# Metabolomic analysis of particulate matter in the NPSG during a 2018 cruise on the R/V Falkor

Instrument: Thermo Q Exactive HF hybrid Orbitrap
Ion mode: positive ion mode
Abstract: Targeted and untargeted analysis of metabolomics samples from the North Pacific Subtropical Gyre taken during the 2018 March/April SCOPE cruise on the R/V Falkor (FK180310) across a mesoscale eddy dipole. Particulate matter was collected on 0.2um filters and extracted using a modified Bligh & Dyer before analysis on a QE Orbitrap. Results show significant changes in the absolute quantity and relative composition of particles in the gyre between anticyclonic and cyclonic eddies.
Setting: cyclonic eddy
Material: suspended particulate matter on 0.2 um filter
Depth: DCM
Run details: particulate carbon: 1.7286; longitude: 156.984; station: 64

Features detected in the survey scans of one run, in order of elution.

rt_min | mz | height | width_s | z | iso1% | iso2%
21.16 | 65.014 | 1.5e5 | 21 | - | - | -
21.16 | 814.277 | 1.5e5 | 9 | - | - | -
21.16 | 668.296 | 1.3e5 | 5 | - | - | -
21.17 | 359.922 | 3.4e5 | 49 | - | - | -
21.17 | 711.758 | 3.2e5 | 48 | - | - | -
21.17 | 582.339 | 2.8e5 | 24 | - | - | -
21.17 | 128.846 | 2.2e5 | 27 | - | - | -
21.17 | 213.939 | 2.1e5 | 37 | - | - | -
21.18 | 837.728 | 2.9e5 | 32 | - | - | -
21.18 | 809.300 | 1.5e5 | 8 | - | - | -
21.18 | 88.076 | 1.2e5 | 12 | - | - | -
21.20 | 802.819 | 3.5e5 | 59 | - | - | -
21.20 | 171.099 | 2.8e5 | 33 | - | - | -
21.20 | 73.532 | 2.3e5 | 24 | - | - | -
21.20 | 510.852 | 2.2e5 | 38 | - | - | -
21.20 | 227.389 | 2.0e5 | 13 | - | - | -
21.20 | 532.871 | 1.6e5 | 24 | - | - | -
21.20 | 128.817 | 1.5e5 | 6 | - | - | -
21.20 | 124.044 | 1.4e5 | 5 | - | - | -
21.20 | 74.061 | 1.2e5 | 8 | - | - | -
21.21 | 790.823 | 3.5e5 | 9 | - | - | -
21.21 | 609.834 | 2.4e5 | 40 | - | - | -
21.21 | 129.063 | 2.2e5 | 7 | - | - | -
21.21 | 600.815 | 1.6e5 | 5 | - | - | -
21.21 | 845.279 | 1.5e5 | 4 | 2 | 99 | -
21.21 | 485.881 | 1.1e5 | 8 | - | - | -
21.23 | 145.980 | 3.2e5 | 31 | - | - | -
21.23 | 615.814 | 2.9e5 | 38 | - | - | -
21.23 | 886.765 | 2.9e5 | 16 | - | - | -
21.23 | 750.303 | 2.6e5 | 19 | 2 | 69 | -
21.23 | 784.746 | 2.0e5 | 11 | - | - | -
21.23 | 805.760 | 2.0e5 | 45 | - | - | -
21.24 | 60.064 | 1.8e5 | 11 | - | - | -
21.24 | 719.305 | 1.7e5 | 11 | - | - | -
21.24 | 448.865 | 1.6e5 | 9 | - | - | -
21.24 | 98.072 | 1.4e5 | 12 | - | - | -
21.26 | 531.834 | 2.6e5 | 50 | - | - | -
21.26 | 773.757 | 2.4e5 | 26 | - | - | -
21.26 | 783.778 | 2.1e5 | 31 | - | - | -
21.26 | 122.547 | 2.0e5 | 22 | - | - | -
21.26 | 772.286 | 1.7e5 | 5 | - | - | -
21.27 | 526.834 | 3.5e5 | 16 | - | - | -
21.27 | 697.322 | 3.4e5 | 31 | 2 | 66 | -
21.27 | 848.720 | 3.2e5 | 6 | - | - | -
21.27 | 227.393 | 2.6e5 | 20 | - | - | -
21.27 | 671.835 | 2.2e5 | 15 | - | - | -
21.27 | 560.358 | 2.2e5 | 16 | - | - | -
21.27 | 799.781 | 2.1e5 | 23 | - | - | -
21.27 | 752.276 | 2.0e5 | 10 | - | - | -
21.27 | 631.864 | 1.8e5 | 7 | - | - | -
21.27 | 888.740 | 1.5e5 | 6 | - | - | -
21.29 | 746.798 | 3.6e5 | 21 | - | - | -
21.29 | 622.359 | 3.5e5 | 30 | 2 | 51 | -
21.29 | 708.313 | 3.5e5 | 27 | 2 | 71 | -
21.29 | 613.340 | 3.4e5 | 6 | - | - | -
21.29 | 834.286 | 3.3e5 | 22 | - | - | -
21.29 | 624.331 | 3.2e5 | 11 | - | - | -
21.29 | 379.917 | 2.3e5 | 25 | - | - | -
21.29 | 803.286 | 2.3e5 | 15 | - | - | -
21.29 | 463.899 | 2.2e5 | 26 | - | - | -
21.29 | 782.738 | 1.4e5 | 18 | - | - | -
21.29 | 611.806 | 1.4e5 | 4 | - | - | -
21.29 | 767.311 | 1.2e5 | 9 | 2 | 125 | -
21.29 | 851.792 | 1.1e5 | 4 | - | - | -
21.29 | 426.853 | 1.1e5 | 8 | - | - | -
21.29 | 359.896 | 9.8e4 | 5 | - | - | -
21.30 | 762.764 | 3.5e5 | 8 | - | - | -
21.30 | 755.817 | 3.3e5 | 26 | - | - | -
21.30 | 699.797 | 3.3e5 | 40 | - | - | -
21.30 | 662.817 | 2.9e5 | 4 | - | - | -
21.30 | 863.816 | 2.9e5 | 33 | - | - | -
21.30 | 872.772 | 2.6e5 | 17 | - | - | -
21.30 | 435.855 | 2.4e5 | 26 | - | - | -
21.30 | 547.882 | 2.0e5 | 26 | - | - | -
21.30 | 106.046 | 1.8e5 | 27 | - | - | -
21.32 | 651.825 | 3.7e5 | 26 | - | - | -
21.32 | 488.842 | 3.5e5 | 16 | - | - | -
21.32 | 292.876 | 2.0e5 | 10 | - | - | -
21.32 | 715.799 | 1.9e5 | 5 | - | - | -
21.32 | 161.999 | 1.8e5 | 20 | - | - | -
21.32 | 660.780 | 1.8e5 | 24 | - | - | -
21.32 | 235.849 | 1.5e5 | 19 | - | - | -
21.33 | 731.761 | 2.3e5 | 33 | - | - | -
21.33 | 163.033 | 1.6e5 | 12 | - | - | -
21.33 | 448.888 | 1.5e5 | 19 | - | - | -
21.35 | 834.787 | 1.7e5 | 10 | - | - | -
21.36 | 129.062 | 2.2e5 | 11 | - | - | -
21.36 | 753.749 | 1.9e5 | 11 | - | - | -
21.36 | 253.963 | 1.7e5 | 27 | - | - | -
21.38 | 788.789 | 3.1e5 | 16 | - | - | -
21.38 | 94.547 | 2.6e5 | 5 | - | - | -
21.38 | 567.844 | 2.1e5 | 7 | - | - | -
21.38 | 593.330 | 1.8e5 | 19 | - | - | -
21.38 | 165.068 | 1.6e5 | 4 | - | - | -
21.39 | 127.970 | 3.1e5 | 18 | - | - | -
21.39 | 874.805 | 2.5e5 | 26 | - | - | -
21.39 | 580.368 | 2.0e5 | 16 | - | - | -
21.39 | 600.815 | 1.6e5 | 7 | - | - | -
21.40 | 835.757 | 3.7e5 | 16 | - | - | -
21.40 | 865.287 | 2.9e5 | 31 | - | - | -
21.40 | 725.318 | 2.3e5 | 13 | - | - | -
21.40 | 237.110 | 1.3e5 | 8 | - | - | -
21.42 | 591.358 | 3.0e5 | 7 | - | - | -
21.42 | 401.899 | 2.8e5 | 26 | - | - | -
21.42 | 525.900 | 2.1e5 | 23 | - | - | -
21.42 | 736.748 | 1.8e5 | 13 | - | - | -
21.42 | 315.937 | 1.6e5 | 7 | - | - | -
21.42 | 878.787 | 1.4e5 | 7 | - | - | -
21.42 | 792.795 | 1.4e5 | 18 | - | - | -
21.42 | 61.049 | 1.2e5 | 11 | - | - | -
21.42 | 529.356 | 1.2e5 | 9 | - | - | -
21.43 | 678.816 | 2.0e5 | 62 | - | - | -
21.43 | 616.816 | 1.3e5 | 7 | - | - | -
21.45 | 196.941 | 3.2e5 | 23 | - | - | -
21.45 | 477.843 | 2.1e5 | 10 | - | - | -
21.45 | 129.031 | 2.0e5 | 25 | - | - | -
21.45 | 203.956 | 1.6e5 | 10 | - | - | -
21.45 | 857.737 | 1.5e5 | 5 | - | - | -
21.46 | 792.294 | 2.9e5 | 23 | - | - | -
21.46 | 683.827 | 2.3e5 | 5 | - | - | -
21.46 | 463.873 | 2.2e5 | 27 | - | - | -
21.46 | 715.798 | 2.1e5 | 5 | - | - | -
21.46 | 224.913 | 2.1e5 | 11 | - | - | -
21.46 | 631.816 | 1.9e5 | 23 | - | - | -
21.46 | 571.348 | 1.2e5 | 6 | - | - | -
21.46 | 606.294 | 1.2e5 | 7 | - | - | -
21.48 | 797.808 | 2.8e5 | 10 | - | - | -
21.48 | 841.771 | 2.4e5 | 7 | - | - | -
21.48 | 714.768 | 2.0e5 | 21 | - | - | -
21.48 | 330.877 | 1.9e5 | 7 | - | - | -
21.48 | 121.974 | 1.6e5 | 15 | - | - | -
21.48 | 425.854 | 1.3e5 | 6 | - | - | -
21.48 | 186.918 | 1.2e5 | 5 | - | - | -
21.49 | 861.781 | 3.5e5 | 11 | - | - | -
21.49 | 620.824 | 2.3e5 | 5 | - | - | -
21.49 | 128.846 | 2.1e5 | 12 | - | - | -
21.49 | 458.876 | 1.7e5 | 5 | - | - | -
21.49 | 65.014 | 1.3e5 | 11 | - | - | -
21.49 | 334.865 | 1.3e5 | 7 | - | - | -
21.51 | 94.547 | 2.5e5 | 6 | - | - | -
21.51 | 531.816 | 1.4e5 | 4 | - | - | -
21.51 | 122.970 | 1.4e5 | 4 | - | - | -
21.52 | 73.532 | 1.9e5 | 10 | - | - | -
21.52 | 96.958 | 9.2e4 | 5 | - | - | -
21.55 | 99.069 | 2.7e5 | 4 | - | - | -
21.57 | 138.066 | 2.9e5 | 5 | - | - | -
